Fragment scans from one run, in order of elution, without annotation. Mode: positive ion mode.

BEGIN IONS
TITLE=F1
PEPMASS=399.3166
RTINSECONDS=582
113.074 465
133.973 314
161.033 337
173.079 244
174.079 383
207.102 488
208.913 372
209.055 244
249.111 256
253.103 349
290.931 314
337.169 337
357.021 407
397.294 999
END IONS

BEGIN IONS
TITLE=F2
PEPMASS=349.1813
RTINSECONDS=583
160.085 38
178.095 38
182.091 55
193.096 62
249.163 33
267.119 31
281.099 50
333.202 35
347.136 35
347.183 95
349.186 999
END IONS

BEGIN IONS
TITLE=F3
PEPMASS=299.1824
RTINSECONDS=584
89.062 78
123.034 78
129.982 63
134.997 58
201.109 53
203.131 58
209.073 66
233.079 66
237.156 68
243.197 66
284.077 87
284.208 53
297.170 92
299.183 999
END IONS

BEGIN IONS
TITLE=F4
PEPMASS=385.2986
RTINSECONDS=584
83.011 294
90.981 263
137.057 347
161.055 252
179.072 305
217.978 273
233.154 315
239.101 336
265.058 305
300.040 263
313.225 273
344.197 305
363.051 273
383.280 999
END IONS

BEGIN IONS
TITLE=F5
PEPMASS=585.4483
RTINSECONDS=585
80.948 178
82.945 83
107.970 41
123.111 56
132.968 47
163.022 47
225.156 47
249.111 44
250.018 36
282.291 47
286.811 40
292.955 39
358.146 36
585.451 999
END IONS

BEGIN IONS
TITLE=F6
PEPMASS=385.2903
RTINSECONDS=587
123.039 60
139.044 100
145.952 52
177.085 67
208.913 55
229.133 55
273.073 52
283.145 47
316.964 55
363.417 55
377.984 57
382.439 80
383.281 175
385.290 999
END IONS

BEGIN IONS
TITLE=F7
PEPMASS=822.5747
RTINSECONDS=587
83.086 177
198.080 209
302.210 199
307.965 242
322.207 193
387.925 209
467.988 269
494.360 242
498.801 177
684.717 204
741.078 193
818.557 269
819.285 188
822.567 999
END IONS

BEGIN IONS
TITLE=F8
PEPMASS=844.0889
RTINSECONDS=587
253.187 128
371.237 92
379.000 92
381.147 89
563.368 119
815.095 119
825.934 101
840.335 411
840.594 143
840.846 101
841.086 257
841.600 131
841.898 265
844.096 999
END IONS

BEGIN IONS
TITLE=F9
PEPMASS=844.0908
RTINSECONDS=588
179.116 102
258.170 76
337.252 82
360.263 106
677.410 78
786.745 78
840.326 266
840.602 298
840.704 100
840.867 134
841.096 196
841.469 96
841.595 238
844.096 999
END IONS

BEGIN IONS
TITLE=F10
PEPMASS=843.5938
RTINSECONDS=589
325.220 62
341.162 53
349.256 62
415.935 57
482.818 53
488.323 57
731.554 62
839.636 87
840.335 193
840.591 143
841.099 71
841.604 154
841.932 58
843.592 999
END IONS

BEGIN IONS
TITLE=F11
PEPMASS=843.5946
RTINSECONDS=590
99.079 74
101.096 76
173.077 84
767.797 75
822.903 64
839.580 64
840.077 131
840.573 88
840.844 74
840.918 89
841.097 95
841.252 81
841.604 60
843.592 999
END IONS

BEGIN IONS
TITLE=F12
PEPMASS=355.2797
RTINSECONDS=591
137.059 105
240.064 79
267.097 66
282.276 72
353.190 128
353.275 53
355.283 999
END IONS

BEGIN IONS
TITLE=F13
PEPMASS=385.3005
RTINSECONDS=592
109.108 200
121.062 267
132.987 219
135.039 200
150.996 324
158.955 190
190.897 248
203.176 238
206.096 190
228.910 248
254.855 228
339.341 200
383.205 381
383.275 999
END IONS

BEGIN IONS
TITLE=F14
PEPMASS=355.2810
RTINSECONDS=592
95.074 68
103.068 103
122.060 43
164.080 58
179.141 68
187.948 50
203.069 48
238.123 45
248.054 63
284.114 40
334.992 45
353.241 78
355.284 999
END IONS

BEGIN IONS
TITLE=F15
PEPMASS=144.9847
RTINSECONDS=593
85.065 52
117.995 52
121.966 999
123.962 52
131.961 107
133.973 67
135.963 36
144.984 524
END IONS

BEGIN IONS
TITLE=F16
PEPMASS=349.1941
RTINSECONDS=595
119.086 547
135.003 618
141.057 642
164.091 737
213.102 666
265.116 500
286.861 642
331.175 428
333.195 999
347.201 951
END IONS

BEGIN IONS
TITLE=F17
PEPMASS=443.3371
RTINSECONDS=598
139.061 48
158.986 48
203.027 53
208.888 46
232.932 66
242.960 68
305.129 62
373.232 44
387.205 44
389.703 44
403.059 59
441.315 86
441.344 95
443.335 999
END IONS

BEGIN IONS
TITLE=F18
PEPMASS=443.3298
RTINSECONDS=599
107.966 67
127.107 52
179.095 61
189.053 81
197.075 64
235.016 55
253.099 64
284.112 75
311.098 84
373.737 70
381.220 81
441.176 55
441.327 96
443.336 999
END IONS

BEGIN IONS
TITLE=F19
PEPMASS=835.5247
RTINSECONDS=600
173.079 999
186.127 71
232.054 80
295.150 73
318.214 78
409.275 87
498.991 83
685.440 76
686.441 80
784.879 76
787.044 73
818.537 71
831.055 78
833.586 168
END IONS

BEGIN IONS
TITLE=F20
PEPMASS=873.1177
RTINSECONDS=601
217.105 586
221.127 153
299.057 162
780.236 157
868.834 157
869.352 177
869.572 153
870.118 433
870.629 414
870.931 310
871.127 177
871.264 733
871.600 433
873.121 999
END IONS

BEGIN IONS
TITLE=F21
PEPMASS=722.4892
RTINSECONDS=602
383.144 77
439.210 53
495.261 117
551.318 82
607.390 94
663.461 231
664.466 102
685.437 999
686.438 280
719.408 36
END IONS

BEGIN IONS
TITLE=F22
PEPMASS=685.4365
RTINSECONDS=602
684.703 5
684.953 5
685.436 999
END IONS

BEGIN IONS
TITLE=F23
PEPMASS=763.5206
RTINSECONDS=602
101.071 999
307.958 85
409.279 77
409.769 109
454.970 90
555.363 74
626.358 83
642.431 66
699.478 81
726.508 70
729.515 66
761.257 87
761.572 83
763.524 87
END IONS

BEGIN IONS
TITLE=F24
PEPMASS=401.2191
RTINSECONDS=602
115.967 55
131.098 59
165.012 57
184.886 51
196.979 61
220.955 51
230.042 65
267.022 71
269.063 53
293.904 51
352.678 495
353.176 173
389.707 89
399.308 999
END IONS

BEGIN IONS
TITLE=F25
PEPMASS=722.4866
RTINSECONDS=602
383.139 34
439.198 52
495.267 49
551.327 87
552.334 34
607.397 58
608.392 32
663.457 205
664.456 50
685.437 999
686.444 250
END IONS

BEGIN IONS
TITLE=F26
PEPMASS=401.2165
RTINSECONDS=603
123.042 45
338.984 47
352.678 394
353.183 159
353.689 52
354.681 45
354.977 56
361.188 59
368.001 52
378.000 182
389.723 61
390.207 52
390.708 71
399.307 999
END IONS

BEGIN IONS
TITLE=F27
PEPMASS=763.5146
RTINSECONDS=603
101.071 999
115.071 76
117.090 64
160.981 62
195.150 53
248.157 78
307.700 55
351.227 72
353.155 74
353.214 53
492.014 53
498.318 53
546.845 74
761.520 90
END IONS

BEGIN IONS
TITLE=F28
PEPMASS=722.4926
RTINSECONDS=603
327.077 46
383.141 57
439.206 78
495.266 92
496.270 53
551.323 149
552.325 49
607.396 105
663.453 167
664.456 107
685.435 999
686.438 261
687.440 36
719.401 50
END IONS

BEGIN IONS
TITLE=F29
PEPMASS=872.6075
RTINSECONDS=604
173.146 99
175.134 186
217.109 84
339.211 93
685.440 122
719.547 84
773.540 87
815.547 93
853.562 131
864.638 90
868.863 136
870.128 398
870.922 232
872.612 999
END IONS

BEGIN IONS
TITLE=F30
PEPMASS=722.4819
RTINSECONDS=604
383.138 30
439.196 61
440.215 30
495.263 70
551.330 90
607.398 141
663.454 188
664.460 52
685.435 999
686.438 294
687.448 32
719.415 45
END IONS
